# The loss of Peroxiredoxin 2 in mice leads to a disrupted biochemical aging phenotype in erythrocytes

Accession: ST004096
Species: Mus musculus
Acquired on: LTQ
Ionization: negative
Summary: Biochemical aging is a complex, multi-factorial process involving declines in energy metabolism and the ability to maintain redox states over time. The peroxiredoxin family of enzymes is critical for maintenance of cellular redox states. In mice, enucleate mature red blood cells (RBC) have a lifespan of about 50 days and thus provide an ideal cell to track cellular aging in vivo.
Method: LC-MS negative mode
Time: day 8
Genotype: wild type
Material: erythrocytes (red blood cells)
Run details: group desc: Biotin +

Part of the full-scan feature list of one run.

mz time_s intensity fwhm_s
854.3 318 6.0e4 3
274.8 318 5.0e4 2
328.4 318 4.6e4 2
273.3 318 2.7e4 3
439.3 318 2.1e4 3
138.2 318 1.6e4 2
279.3 318 1.6e4 4
338.8 318 1.1e5 2
277.2 318 9.5e4 3
310.5 318 2.9e4 2
267.3 318 2.2e4 2
271.3 318 2.1e4 3
400.1 318 1.9e4 3
260.1 318 1.5e4 3
299.2 319 9.0e4 2
399.1 319 2.8e4 2
460.8 319 2.1e4 2
338.2 319 1.9e4 3
359.2 319 2.9e4 2
385.2 319 1.2e5 2
409.3 319 4.5e4 3
383.1 319 2.6e4 2
233.2 319 2.4e4 3
175.1 319 1.8e4 20
309.3 319 1.5e4 4
311.3 320 1.6e5 2
372.8 320 6.2e4 3
321.4 320 2.6e4 1
374.9 320 2.1e4 3
423.4 320 1.4e4 5
254.4 321 1.9e7 2
253.6 321 7.2e6 1
509.3 321 1.3e6 1
252.5 321 1.1e6 2
508.4 321 7.1e5 1
300.2 321 1.3e5 2
506.5 321 1.1e5 2
468.2 321 7.0e4 1
764.5 321 3.8e4 2
314.4 321 3.4e4 2
